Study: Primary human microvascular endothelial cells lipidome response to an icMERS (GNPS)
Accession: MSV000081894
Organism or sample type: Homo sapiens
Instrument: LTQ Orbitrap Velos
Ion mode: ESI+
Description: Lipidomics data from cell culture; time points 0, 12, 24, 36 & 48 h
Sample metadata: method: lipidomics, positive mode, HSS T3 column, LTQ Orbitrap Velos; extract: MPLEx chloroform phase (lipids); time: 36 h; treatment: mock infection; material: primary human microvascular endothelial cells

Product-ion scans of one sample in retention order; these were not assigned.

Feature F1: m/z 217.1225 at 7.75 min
<pre>
95.026: 53
147.171: 26
159.098: 26
161.105: 65
171.140: 25
173.074: 72
175.166: 64
176.072: 24
189.203: 91
199.144: 100
</pre>

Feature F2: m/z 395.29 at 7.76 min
<pre>
119.049: 5
123.116: 6
149.059: 8
221.118: 7
279.159: 8
309.202: 8
310.201: 11
311.206: 22
377.253: 20
378.266: 100
</pre>

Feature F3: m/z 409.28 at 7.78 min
<pre>
123.081: 64
123.117: 61
140.107: 100
149.060: 86
205.084: 55
210.185: 66
255.123: 70
277.142: 55
335.185: 71
349.234: 57
</pre>

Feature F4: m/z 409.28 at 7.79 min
<pre>
277.239: 11
293.102: 11
349.291: 21
351.250: 20
363.377: 12
373.365: 11
390.445: 13
391.305: 100
392.347: 45
394.347: 21
</pre>

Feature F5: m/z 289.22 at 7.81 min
<pre>
145.107: 5
163.134: 8
167.176: 8
229.290: 7
231.255: 6
233.129: 10
243.219: 15
253.225: 8
261.255: 7
271.224: 100
</pre>

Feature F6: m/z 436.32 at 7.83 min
<pre>
248.300: 7
334.319: 7
376.356: 34
377.309: 100
378.234: 16
391.354: 21
401.288: 6
417.414: 6
418.305: 33
419.310: 19
</pre>

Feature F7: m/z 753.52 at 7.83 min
<pre>
133.086: 6
168.138: 11
376.260: 58
377.263: 100
378.266: 65
753.514: 9
</pre>

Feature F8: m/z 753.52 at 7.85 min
<pre>
376.315: 64
377.281: 100
378.254: 65
693.507: 8
736.511: 7
</pre>

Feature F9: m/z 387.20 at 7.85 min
<pre>
105.070: 69
175.016: 8
231.078: 6
275.068: 6
331.131: 100
</pre>

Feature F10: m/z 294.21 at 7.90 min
<pre>
209.129: 20
210.162: 15
211.184: 5
221.131: 100
275.248: 6
277.165: 97
</pre>

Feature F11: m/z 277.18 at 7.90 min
<pre>
109.101: 2
149.060: 9
155.107: 3
165.055: 6
221.118: 52
259.169: 3
277.180: 100
</pre>

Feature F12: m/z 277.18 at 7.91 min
<pre>
137.062: 8
149.128: 13
155.110: 20
165.049: 8
217.197: 5
219.132: 7
221.110: 90
231.170: 7
249.207: 9
259.218: 100
</pre>

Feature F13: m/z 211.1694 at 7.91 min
<pre>
95.085: 9
97.101: 4
109.101: 16
123.081: 9
123.117: 8
127.075: 11
137.096: 5
141.091: 7
165.164: 17
211.170: 100
</pre>

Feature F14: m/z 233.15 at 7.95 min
<pre>
135.033: 44
149.110: 47
163.120: 54
175.103: 15
177.137: 35
187.179: 21
189.131: 11
191.125: 24
205.118: 45
215.112: 100
</pre>

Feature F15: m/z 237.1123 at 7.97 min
<pre>
119.049: 4
137.060: 7
149.060: 4
181.050: 23
191.070: 6
193.086: 22
209.081: 100
219.102: 4
237.112: 40
</pre>

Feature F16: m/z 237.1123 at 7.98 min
<pre>
121.073: 43
149.071: 15
163.158: 8
177.195: 9
179.179: 13
181.102: 11
191.175: 10
193.115: 50
209.099: 74
219.172: 100
</pre>

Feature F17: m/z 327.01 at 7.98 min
<pre>
98.984: 100
149.060: 12
174.992: 42
205.086: 56
251.001: 7
309.149: 35
</pre>

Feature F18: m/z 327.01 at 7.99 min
<pre>
149.034: 4
175.012: 12
205.072: 22
250.957: 100
309.208: 20
</pre>

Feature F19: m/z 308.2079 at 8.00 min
<pre>
162.889: 6
207.115: 100
224.193: 51
225.140: 14
250.212: 7
262.178: 8
272.273: 13
280.332: 7
290.192: 94
291.204: 46
</pre>

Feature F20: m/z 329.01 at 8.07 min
<pre>
174.968: 12
176.954: 7
251.006: 50
252.952: 100
310.208: 4
311.188: 6
</pre>

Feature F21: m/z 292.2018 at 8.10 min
<pre>
131.173: 9
149.144: 5
179.009: 5
209.208: 100
210.185: 20
236.233: 14
251.316: 5
264.014: 7
274.331: 64
275.238: 43
</pre>

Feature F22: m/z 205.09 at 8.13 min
<pre>
135.141: 17
147.116: 5
149.045: 100
163.166: 9
187.175: 15
</pre>

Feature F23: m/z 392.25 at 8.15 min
<pre>
308.197: 100
374.244: 49
392.255: 49
</pre>

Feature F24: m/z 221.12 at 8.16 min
<pre>
137.060: 3
147.081: 1
151.076: 2
165.055: 17
165.091: 1
175.112: 1
179.107: 6
193.123: 7
203.107: 2
221.118: 100
</pre>

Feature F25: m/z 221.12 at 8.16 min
<pre>
99.119: 4
137.064: 5
149.129: 5
151.085: 4
163.207: 7
165.097: 100
175.183: 5
193.228: 12
203.134: 65
</pre>

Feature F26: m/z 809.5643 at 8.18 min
<pre>
398.250: 53
400.171: 11
434.319: 100
749.651: 18
779.233: 13
780.155: 50
791.350: 18
792.412: 43
793.494: 21
800.668: 14
</pre>

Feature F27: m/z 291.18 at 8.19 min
<pre>
149.139: 20
169.135: 25
179.103: 27
209.111: 19
221.143: 22
235.085: 89
245.229: 12
263.158: 12
273.196: 100
274.206: 11
</pre>

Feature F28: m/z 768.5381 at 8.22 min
<pre>
207.184: 5
376.301: 58
393.248: 100
393.912: 7
417.356: 6
423.320: 8
664.600: 6
733.275: 7
750.701: 12
751.622: 62
</pre>

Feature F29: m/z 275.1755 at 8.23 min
<pre>
135.127: 4
149.148: 7
153.108: 14
169.096: 6
215.211: 9
217.239: 5
219.142: 100
229.233: 10
247.294: 6
257.161: 46
</pre>

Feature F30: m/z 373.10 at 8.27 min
<pre>
237.194: 12
303.303: 12
313.161: 27
317.174: 72
327.373: 16
337.305: 13
354.233: 21
355.250: 100
356.313: 31
359.202: 14
</pre>

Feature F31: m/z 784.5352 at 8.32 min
<pre>
393.372: 48
409.436: 63
483.503: 37
601.392: 23
725.826: 26
749.555: 36
755.162: 100
758.605: 24
766.608: 35
767.673: 82
</pre>

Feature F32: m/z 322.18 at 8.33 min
<pre>
220.160: 18
251.240: 23
252.281: 11
264.271: 12
266.237: 28
276.238: 12
287.242: 13
303.274: 41
304.254: 100
305.195: 86
</pre>

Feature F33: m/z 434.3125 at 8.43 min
<pre>
123.104: 11
202.159: 19
334.853: 22
350.344: 20
371.248: 12
376.283: 89
389.283: 14
399.263: 11
416.237: 100
417.220: 47
</pre>

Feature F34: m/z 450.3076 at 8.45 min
<pre>
376.286: 13
377.353: 17
392.245: 100
432.193: 17
433.259: 32
</pre>

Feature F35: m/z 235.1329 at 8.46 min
<pre>
95.049: 8
113.060: 7
149.060: 24
151.075: 6
165.091: 6
179.071: 40
189.091: 8
189.128: 30
217.122: 100
235.133: 58
</pre>

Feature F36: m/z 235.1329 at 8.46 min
<pre>
113.111: 6
135.173: 4
149.064: 5
151.094: 5
165.080: 5
179.076: 26
189.157: 12
217.131: 100
</pre>

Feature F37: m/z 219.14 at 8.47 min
<pre>
135.099: 29
145.189: 19
149.119: 51
159.192: 13
163.141: 27
173.197: 14
177.156: 25
191.144: 28
192.207: 6
201.156: 100
</pre>

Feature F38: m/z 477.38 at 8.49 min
<pre>
102.099: 100
209.077: 14
364.266: 17
365.244: 6
376.241: 13
390.233: 11
439.341: 9
459.350: 14
460.266: 15
468.421: 7
</pre>

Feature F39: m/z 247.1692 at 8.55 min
<pre>
149.060: 10
149.096: 6
163.112: 7
173.096: 6
177.091: 27
191.107: 33
201.128: 16
229.123: 6
229.159: 15
247.170: 100
</pre>

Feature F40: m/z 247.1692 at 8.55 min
<pre>
135.076: 8
149.099: 13
177.104: 38
187.118: 8
189.116: 14
191.103: 92
201.137: 24
203.066: 8
219.213: 20
229.173: 100
</pre>

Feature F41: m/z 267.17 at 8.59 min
<pre>
98.997: 9
155.068: 22
211.084: 100
231.190: 13
249.189: 27
</pre>

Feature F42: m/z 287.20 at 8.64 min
<pre>
149.060: 4
213.128: 3
227.180: 2
229.159: 2
231.138: 3
245.190: 3
259.206: 3
269.155: 2
269.191: 14
287.201: 100
</pre>

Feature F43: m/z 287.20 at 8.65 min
<pre>
163.138: 7
227.155: 13
229.158: 10
231.117: 22
241.163: 16
245.154: 15
251.166: 8
259.223: 21
269.201: 100
270.260: 8
</pre>

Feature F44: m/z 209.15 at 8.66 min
<pre>
123.084: 12
135.112: 20
139.184: 12
149.072: 41
151.187: 13
153.125: 32
163.109: 13
165.162: 20
167.058: 33
191.129: 100
</pre>

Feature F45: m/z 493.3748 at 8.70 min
<pre>
102.106: 76
380.413: 5
381.400: 6
392.265: 100
433.426: 10
435.449: 7
447.385: 5
448.354: 8
475.335: 32
476.391: 18
</pre>

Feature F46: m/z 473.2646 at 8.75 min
<pre>
283.197: 9
371.329: 7
372.316: 8
387.343: 9
399.127: 5
408.829: 22
415.456: 7
455.174: 17
456.335: 15
464.823: 100
</pre>

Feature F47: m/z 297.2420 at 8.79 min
<pre>
109.101: 30
123.117: 14
147.081: 14
149.133: 18
175.076: 27
233.227: 16
251.237: 19
261.222: 18
279.232: 100
297.240: 14
</pre>

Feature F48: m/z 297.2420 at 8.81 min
<pre>
165.187: 4
175.052: 6
233.265: 8
251.215: 11
261.203: 11
279.199: 100
280.154: 5
</pre>

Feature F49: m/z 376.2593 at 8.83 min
<pre>
98.061: 4
292.341: 5
293.203: 100
294.273: 5
302.332: 49
331.246: 7
341.207: 7
358.304: 100
359.223: 32
</pre>

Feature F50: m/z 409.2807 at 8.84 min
<pre>
327.286: 11
335.299: 13
336.264: 13
349.256: 11
351.304: 9
363.125: 11
373.393: 12
391.258: 68
392.256: 100
394.311: 23
</pre>

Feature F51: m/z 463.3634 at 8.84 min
<pre>
125.875: 5
149.059: 5
337.873: 5
350.245: 6
351.043: 6
355.220: 5
359.923: 4
376.260: 100
407.103: 27
446.179: 32
</pre>

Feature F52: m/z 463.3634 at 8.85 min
<pre>
376.261: 100
403.324: 9
405.274: 15
407.189: 31
418.306: 7
427.325: 5
445.323: 37
446.194: 40
463.364: 5
</pre>

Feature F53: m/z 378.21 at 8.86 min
<pre>
85.058: 11
97.119: 16
266.159: 79
294.312: 40
295.194: 11
303.323: 10
308.262: 64
333.395: 15
360.375: 100
361.261: 40
</pre>

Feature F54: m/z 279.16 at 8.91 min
<pre>
148.974: 23
205.070: 100
261.220: 16
</pre>

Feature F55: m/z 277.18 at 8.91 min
<pre>
109.101: 10
137.096: 4
149.060: 15
155.107: 6
165.055: 8
215.143: 3
217.159: 6
221.118: 61
259.170: 7
277.180: 100
</pre>

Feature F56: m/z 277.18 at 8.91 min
<pre>
137.049: 10
149.072: 6
155.126: 19
165.127: 5
193.182: 5
217.251: 5
221.115: 62
249.195: 5
259.171: 100
</pre>

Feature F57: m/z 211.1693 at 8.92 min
<pre>
95.085: 10
97.101: 5
109.101: 16
123.081: 10
123.117: 8
127.075: 12
137.096: 5
141.091: 8
165.164: 17
211.170: 100
</pre>

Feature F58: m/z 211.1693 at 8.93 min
<pre>
97.117: 11
109.086: 24
123.156: 23
127.008: 16
137.094: 9
141.156: 19
155.027: 19
165.167: 100
175.114: 9
193.149: 55
</pre>

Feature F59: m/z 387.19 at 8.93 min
<pre>
105.070: 14
175.016: 17
231.078: 9
275.068: 11
331.131: 100
387.193: 7
</pre>

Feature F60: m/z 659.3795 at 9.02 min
<pre>
520.514: 19
529.580: 24
539.389: 17
547.469: 100
599.522: 27
623.433: 20
629.391: 17
641.647: 51
642.580: 69
650.743: 17
</pre>

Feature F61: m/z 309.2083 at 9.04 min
<pre>
115.039: 19
119.049: 12
165.055: 8
193.123: 9
207.113: 33
208.117: 24
221.118: 92
224.140: 26
225.143: 13
253.144: 100
</pre>

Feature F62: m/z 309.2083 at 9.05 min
<pre>
115.062: 8
207.131: 13
208.160: 8
221.145: 67
225.185: 7
253.168: 100
263.206: 9
273.329: 6
277.175: 46
291.250: 45
</pre>

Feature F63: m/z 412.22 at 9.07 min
<pre>
328.224: 30
329.158: 42
336.175: 17
337.239: 29
338.253: 42
351.276: 22
356.295: 31
393.265: 67
394.288: 100
395.283: 53
</pre>

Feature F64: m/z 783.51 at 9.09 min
<pre>
374.330: 20
391.353: 6
392.256: 100
725.465: 4
747.508: 9
753.281: 7
754.022: 5
765.523: 22
766.571: 12
774.866: 7
</pre>

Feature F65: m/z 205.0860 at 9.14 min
<pre>
149.007: 100
163.187: 29
177.186: 15
187.220: 29
188.120: 5
</pre>

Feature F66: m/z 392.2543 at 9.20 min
<pre>
207.113: 6
308.197: 100
374.244: 41
392.255: 21
</pre>

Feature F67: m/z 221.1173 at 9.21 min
<pre>
137.060: 6
147.081: 3
151.076: 4
165.055: 23
165.091: 3
175.112: 3
179.107: 10
193.122: 12
203.143: 3
221.118: 100
</pre>

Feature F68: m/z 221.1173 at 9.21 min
<pre>
135.150: 4
163.187: 5
165.032: 100
175.184: 7
179.146: 7
193.230: 12
203.099: 62
</pre>

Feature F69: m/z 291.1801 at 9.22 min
<pre>
149.035: 13
151.175: 7
169.121: 30
179.065: 28
207.167: 7
217.243: 7
221.230: 22
233.172: 7
235.064: 100
273.217: 94
</pre>

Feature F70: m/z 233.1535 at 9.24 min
<pre>
135.081: 7
149.060: 24
149.096: 2
159.081: 2
163.112: 3
177.091: 9
187.112: 5
205.123: 9
215.143: 10
233.154: 100
</pre>

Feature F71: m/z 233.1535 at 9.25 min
<pre>
135.040: 46
149.082: 52
163.102: 55
175.170: 11
177.153: 45
187.197: 14
189.195: 10
191.226: 29
205.158: 35
215.147: 100
</pre>

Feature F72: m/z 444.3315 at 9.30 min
<pre>
121.065: 37
133.086: 56
165.091: 53
177.112: 11
209.118: 27
227.128: 8
233.190: 19
277.217: 32
315.180: 100
427.306: 10
</pre>

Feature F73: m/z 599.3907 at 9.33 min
<pre>
184.135: 39
216.098: 60
298.178: 100
302.185: 27
385.247: 53
416.264: 29
467.391: 56
499.286: 36
581.366: 12
582.361: 11
</pre>

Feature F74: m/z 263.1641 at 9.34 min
<pre>
135.081: 16
141.091: 52
149.060: 26
175.112: 11
189.128: 35
207.102: 7
217.123: 39
235.133: 15
245.154: 45
263.165: 100
</pre>

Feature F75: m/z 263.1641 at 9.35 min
<pre>
123.086: 10
135.168: 7
141.066: 59
149.112: 20
205.261: 11
207.196: 20
217.198: 37
221.133: 8
235.178: 8
245.191: 100
</pre>

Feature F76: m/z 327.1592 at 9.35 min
<pre>
121.028: 5
149.060: 33
177.055: 23
177.091: 5
205.086: 100
281.117: 7
309.149: 40
</pre>

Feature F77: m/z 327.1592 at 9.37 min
<pre>
149.056: 24
205.089: 100
309.177: 44
</pre>

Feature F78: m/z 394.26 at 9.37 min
<pre>
308.198: 16
309.201: 48
310.203: 100
374.244: 4
376.250: 73
394.261: 81
</pre>

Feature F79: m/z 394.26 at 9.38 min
<pre>
309.228: 6
310.234: 10
374.323: 6
375.321: 11
376.291: 100
377.285: 18
</pre>

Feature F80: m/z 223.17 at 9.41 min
<pre>
123.107: 13
139.121: 12
147.178: 11
149.137: 11
153.162: 13
167.076: 21
177.209: 15
187.196: 8
195.216: 10
205.138: 100
</pre>

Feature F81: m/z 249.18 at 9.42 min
<pre>
109.113: 7
135.089: 10
149.142: 9
163.175: 9
175.177: 14
179.113: 19
191.244: 8
193.111: 16
203.175: 8
231.205: 100
</pre>

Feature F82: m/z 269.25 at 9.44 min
<pre>
109.064: 35
123.093: 33
127.096: 37
137.107: 24
163.191: 13
191.152: 16
213.089: 11
223.239: 12
233.230: 100
251.172: 96
</pre>

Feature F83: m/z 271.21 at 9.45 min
<pre>
133.148: 14
165.077: 36
209.141: 17
211.243: 11
215.116: 39
225.139: 11
227.245: 13
235.265: 12
243.212: 28
253.171: 100
</pre>

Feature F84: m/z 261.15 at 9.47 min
<pre>
139.062: 9
149.055: 9
191.116: 31
203.201: 8
205.100: 10
215.123: 29
217.166: 7
219.127: 8
233.162: 13
243.194: 100
</pre>

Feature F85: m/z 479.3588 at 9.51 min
<pre>
161.037: 12
163.052: 33
179.047: 26
193.063: 54
308.197: 54
367.071: 7
374.244: 32
392.255: 80
423.134: 100
447.167: 9
</pre>

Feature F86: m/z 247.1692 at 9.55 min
<pre>
135.081: 16
149.060: 19
149.096: 12
163.076: 11
163.112: 13
177.091: 48
191.107: 35
201.128: 13
229.159: 21
247.170: 100
</pre>

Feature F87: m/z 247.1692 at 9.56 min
<pre>
135.051: 10
149.099: 17
175.150: 8
177.128: 50
187.139: 8
189.144: 16
191.146: 80
203.177: 11
219.163: 12
229.172: 100
</pre>

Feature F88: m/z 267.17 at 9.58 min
<pre>
98.993: 10
155.027: 23
211.059: 100
231.171: 5
249.148: 12
</pre>

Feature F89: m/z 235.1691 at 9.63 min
<pre>
135.081: 8
137.060: 7
149.060: 8
151.076: 15
161.096: 8
165.091: 21
175.112: 8
179.107: 17
217.159: 8
235.170: 100
</pre>

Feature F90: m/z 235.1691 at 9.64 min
<pre>
97.104: 31
135.077: 29
151.156: 38
165.099: 59
175.221: 18
179.122: 51
189.114: 16
193.114: 22
207.076: 20
217.141: 100
</pre>

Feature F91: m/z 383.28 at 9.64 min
<pre>
119.049: 11
121.065: 42
133.086: 28
149.060: 10
165.091: 55
209.117: 20
233.190: 9
271.154: 100
277.216: 12
383.277: 14
</pre>

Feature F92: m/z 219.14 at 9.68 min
<pre>
107.124: 9
135.105: 26
149.078: 66
161.160: 19
163.160: 51
173.188: 11
175.215: 14
177.175: 32
191.201: 42
201.159: 100
</pre>

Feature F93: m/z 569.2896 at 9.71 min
<pre>
135.048: 43
265.101: 26
283.179: 11
285.146: 100
325.160: 95
327.199: 45
486.306: 19
552.390: 19
560.305: 81
560.982: 24
</pre>

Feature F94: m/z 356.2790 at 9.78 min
<pre>
227.109: 100
338.336: 15
339.247: 69
</pre>

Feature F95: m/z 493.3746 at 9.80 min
<pre>
102.128: 81
374.361: 5
392.311: 100
433.373: 7
435.407: 8
448.363: 8
475.398: 24
476.411: 17
485.037: 5
</pre>

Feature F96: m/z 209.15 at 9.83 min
<pre>
121.040: 26
123.136: 12
125.159: 8
137.181: 5
139.171: 8
149.077: 30
153.159: 13
167.097: 27
181.224: 8
191.168: 100
</pre>

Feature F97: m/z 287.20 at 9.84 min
<pre>
217.240: 9
227.126: 15
229.249: 7
231.164: 12
241.146: 13
243.217: 8
245.164: 16
259.183: 13
269.167: 100
270.270: 7
</pre>

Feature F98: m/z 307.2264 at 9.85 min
<pre>
102.091: 6
207.113: 100
224.140: 59
290.187: 6
291.171: 4
</pre>

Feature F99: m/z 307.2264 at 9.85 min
<pre>
207.121: 100
224.172: 51
225.163: 12
272.308: 7
280.312: 4
290.201: 35
291.206: 25
</pre>

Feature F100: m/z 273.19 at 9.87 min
<pre>
149.107: 14
151.145: 7
171.194: 6
203.224: 6
215.213: 10
217.064: 56
231.174: 9
245.237: 13
255.142: 100
256.246: 9
</pre>
